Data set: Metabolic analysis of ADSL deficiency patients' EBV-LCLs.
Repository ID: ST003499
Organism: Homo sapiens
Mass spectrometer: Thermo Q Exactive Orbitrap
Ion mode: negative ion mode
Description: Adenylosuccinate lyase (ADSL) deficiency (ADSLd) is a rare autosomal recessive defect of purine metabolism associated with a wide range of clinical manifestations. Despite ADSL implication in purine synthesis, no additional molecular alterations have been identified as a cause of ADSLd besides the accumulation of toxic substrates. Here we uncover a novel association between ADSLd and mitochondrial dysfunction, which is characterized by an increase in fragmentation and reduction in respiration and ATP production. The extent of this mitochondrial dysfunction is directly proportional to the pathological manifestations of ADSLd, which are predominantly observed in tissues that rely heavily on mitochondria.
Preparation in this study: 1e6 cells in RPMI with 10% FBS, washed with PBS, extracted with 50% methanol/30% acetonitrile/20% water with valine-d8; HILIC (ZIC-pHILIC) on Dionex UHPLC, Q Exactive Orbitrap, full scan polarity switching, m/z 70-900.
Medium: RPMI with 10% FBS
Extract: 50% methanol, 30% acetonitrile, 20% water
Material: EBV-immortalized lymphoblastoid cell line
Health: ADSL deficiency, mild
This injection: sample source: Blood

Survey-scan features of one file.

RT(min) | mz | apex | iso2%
18.42 | 586.702 | 6.5e4 | -
18.42 | 580.694 | 6.3e4 | -
18.42 | 400.790 | 6.1e4 | -
18.42 | 294.826 | 5.6e4 | -
18.42 | 400.817 | 4.8e4 | -
18.42 | 304.849 | 4.6e4 | -
18.42 | 670.683 | 4.5e4 | -
18.42 | 240.858 | 4.2e4 | -
18.44 | 358.800 | 4.5e5 | -
18.44 | 336.818 | 4.0e5 | -
18.44 | 298.862 | 3.8e5 | -
18.44 | 420.801 | 3.0e5 | -
18.44 | 292.828 | 2.3e5 | -
18.44 | 74.968 | 1.9e5 | -
18.44 | 344.824 | 1.8e5 | -
18.44 | 144.954 | 1.8e5 | -
18.44 | 125.900 | 1.7e5 | -
18.44 | 172.926 | 1.6e5 | -
18.44 | 360.798 | 1.2e5 | -
18.44 | 183.965 | 1.1e5 | -
18.44 | 458.757 | 1.0e5 | -
18.44 | 436.774 | 9.9e4 | -
18.44 | 300.860 | 9.4e4 | -
18.44 | 504.783 | 8.1e4 | -
18.44 | 256.863 | 7.8e4 | -
18.44 | 542.738 | 5.7e4 | -
18.44 | 158.970 | 4.5e4 | -
18.44 | 130.975 | 4.4e4 | -
18.44 | 504.757 | 4.2e4 | -
18.46 | 131.035 | 2.7e5 | -
18.46 | 123.009 | 2.3e5 | -
18.46 | 156.914 | 1.9e5 | -
18.46 | 480.738 | 1.6e5 | -
18.46 | 442.783 | 1.6e5 | -
18.46 | 218.914 | 1.5e5 | -
18.46 | 177.931 | 1.3e5 | -
18.46 | 398.818 | 1.2e5 | -
18.46 | 414.767 | 1.2e5 | -
18.46 | 338.815 | 1.2e5 | -
18.46 | 134.970 | 1.1e5 | -
18.46 | 320.835 | 8.7e4 | -
18.46 | 374.774 | 8.2e4 | -
18.46 | 190.892 | 7.6e4 | -
18.46 | 376.801 | 7.3e4 | -
18.46 | 174.915 | 7.1e4 | -
18.46 | 184.936 | 6.1e4 | -
18.46 | 194.949 | 5.3e4 | -
18.46 | 242.895 | 5.0e4 | -
18.48 | 123.902 | 4.4e5 | -
18.48 | 97.030 | 3.9e5 | -
18.48 | 254.863 | 2.9e5 | -
18.48 | 83.014 | 2.0e5 | -
18.48 | 156.940 | 1.9e5 | -
18.48 | 179.056 | 1.4e5 | -
18.48 | 305.088 | 1.4e5 | -
18.48 | 115.004 | 9.4e4 | -
18.48 | 109.030 | 5.8e4 | -
18.48 | 336.809 | 5.3e4 | -
18.50 | 237.865 | 5.8e4 | -
18.50 | 116.972 | 5.6e4 | -
18.50 | 116.965 | 5.3e4 | -
18.50 | 85.013 | 5.2e4 | -
18.50 | 105.019 | 4.5e4 | -
18.50 | 338.846 | 4.3e4 | -
18.50 | 149.024 | 4.3e4 | -
18.53 | 117.955 | 5.7e4 | -
18.57 | 115.004 | 7.6e4 | -
18.57 | 123.045 | 5.0e4 | -
18.57 | 488.783 | 4.9e4 | -
18.59 | 532.772 | 4.2e4 | -
18.61 | 125.900 | 1.3e5 | -
18.63 | 178.815 | 6.0e4 | -
18.63 | 538.781 | 4.2e4 | -
18.65 | 116.929 | 3.6e5 | -
18.65 | 472.809 | 4.8e4 | -
18.67 | 416.843 | 2.3e5 | -
18.67 | 350.871 | 2.0e5 | -
18.67 | 125.900 | 1.3e5 | -
18.67 | 456.835 | 7.9e4 | -
18.67 | 344.853 | 7.0e4 | -
18.67 | 168.973 | 4.6e4 | -
18.67 | 100.996 | 4.3e4 | -
18.70 | 360.852 | 4.4e4 | -
18.70 | 644.746 | 4.2e4 | -
18.72 | 100.989 | 6.9e4 | -
18.72 | 206.047 | 4.6e4 | -
18.72 | 160.849 | 4.3e4 | -
18.74 | 410.825 | 5.9e4 | -
18.74 | 352.865 | 5.8e4 | -
18.74 | 522.807 | 5.6e4 | -
18.74 | 114.938 | 5.3e4 | -
18.74 | 372.861 | 5.2e4 | -
18.74 | 355.873 | 5.1e4 | -
18.76 | 516.789 | 5.2e4 | -
18.76 | 405.847 | 4.5e4 | -
18.76 | 190.955 | 4.4e4 | -
18.76 | 176.817 | 4.4e4 | -
18.78 | 115.004 | 5.6e4 | -
18.78 | 222.765 | 4.7e4 | -
18.80 | 129.056 | 3.5e5 | -
18.80 | 101.981 | 8.4e4 | -
18.80 | 200.933 | 5.4e4 | -
18.84 | 484.851 | 4.4e4 | -
18.87 | 134.986 | 8.9e4 | -
18.87 | 99.057 | 6.0e4 | -
18.87 | 408.855 | 5.1e4 | -
18.89 | 367.883 | 8.3e4 | -
18.89 | 612.798 | 5.5e4 | -
18.89 | 272.884 | 4.6e4 | -
18.91 | 400.868 | 3.4e5 | -
18.91 | 268.925 | 1.5e5 | -
18.91 | 125.900 | 1.2e5 | -
18.91 | 506.833 | 9.2e4 | -
18.91 | 417.856 | 6.4e4 | -
18.91 | 90.028 | 4.5e4 | -
18.93 | 344.878 | 1.1e5 | -
18.93 | 347.886 | 9.6e4 | -
18.93 | 606.780 | 4.7e4 | -
18.95 | 266.929 | 5.3e4 | -
18.95 | 450.842 | 5.2e4 | -
18.97 | 334.897 | 3.4e5 | -
18.97 | 222.915 | 3.3e5 | -
18.97 | 440.861 | 1.2e5 | -
18.97 | 311.892 | 1.0e5 | -
18.97 | 397.860 | 9.5e4 | -
18.97 | 364.874 | 9.2e4 | -
18.97 | 436.845 | 4.8e4 | -
18.97 | 330.881 | 4.4e4 | -
18.99 | 291.896 | 1.1e5 | -
19.04 | 180.958 | 7.6e4 | -
19.06 | 264.909 | 7.1e4 | -
19.06 | 370.873 | 4.9e4 | -
19.10 | 115.004 | 6.2e4 | -
19.16 | 178.975 | 4.5e4 | -
19.16 | 94.978 | 4.3e4 | -
19.18 | 125.900 | 1.3e5 | -
19.29 | 125.900 | 1.3e5 | -
19.29 | 130.964 | 5.5e4 | -
19.29 | 178.951 | 4.6e4 | -
19.38 | 146.966 | 3.6e5 | -
19.38 | 235.954 | 4.8e4 | -
19.40 | 288.887 | 9.0e4 | -
19.44 | 114.938 | 7.1e4 | -
19.46 | 122.994 | 5.6e4 | -
19.48 | 99.009 | 7.9e4 | -
19.52 | 224.916 | 8.2e4 | -
19.54 | 101.024 | 3.0e5 | -
19.54 | 143.916 | 2.3e5 | -
19.54 | 196.936 | 9.8e4 | -
19.54 | 115.004 | 6.2e4 | -
19.54 | 192.911 | 5.6e4 | -
19.57 | 346.846 | 4.3e4 | -
19.61 | 255.901 | 5.8e4 | -
19.63 | 96.960 | 8.9e4 | -
19.65 | 99.009 | 6.4e4 | -
19.67 | 308.883 | 7.1e4 | -
19.67 | 306.898 | 5.4e4 | -
19.69 | 125.900 | 1.2e5 | -
19.74 | 246.930 | 6.0e4 | -
19.78 | 123.902 | 2.9e5 | -
19.80 | 129.056 | 3.9e5 | -
19.84 | 111.009 | 4.6e4 | -
19.88 | 194.952 | 4.8e4 | -
19.91 | 114.938 | 7.4e4 | -
19.93 | 94.964 | 8.8e4 | -
19.95 | 125.900 | 9.4e4 | -
19.95 | 99.009 | 6.1e4 | -
19.95 | 152.927 | 5.6e4 | -
20.01 | 361.865 | 6.6e4 | -
20.01 | 341.869 | 6.2e4 | -
20.01 | 235.905 | 4.6e4 | -
20.01 | 111.009 | 4.5e4 | -
20.03 | 125.900 | 9.9e4 | -
20.03 | 114.938 | 7.3e4 | -
20.08 | 148.962 | 4.5e4 | -
20.12 | 99.009 | 7.1e4 | -
20.12 | 102.020 | 4.7e4 | -
20.18 | 120.972 | 3.4e5 | -
20.18 | 99.926 | 7.6e4 | -
20.18 | 114.938 | 7.3e4 | -
20.20 | 115.004 | 6.4e4 | -
20.29 | 125.900 | 1.3e5 | -
20.31 | 99.009 | 5.8e4 | -
20.33 | 250.948 | 4.1e4 | -
20.35 | 123.902 | 3.1e5 | -
20.37 | 118.009 | 7.1e4 | -
20.37 | 245.103 | 4.2e4 | -
20.42 | 99.009 | 6.9e4 | -
20.44 | 125.900 | 9.9e4 | -
20.46 | 172.970 | 1.2e5 | -
20.50 | 164.939 | 6.0e4 | -
20.52 | 120.972 | 3.4e5 | -
20.52 | 74.994 | 2.0e5 | -
20.52 | 256.891 | 7.1e4 | -
20.54 | 118.051 | 4.2e4 | -
20.56 | 125.900 | 1.3e5 | -
20.56 | 168.961 | 6.8e4 | -
20.56 | 207.088 | 4.3e4 | -
20.61 | 134.961 | 3.1e5 | -
20.61 | 147.030 | 1.4e5 | -
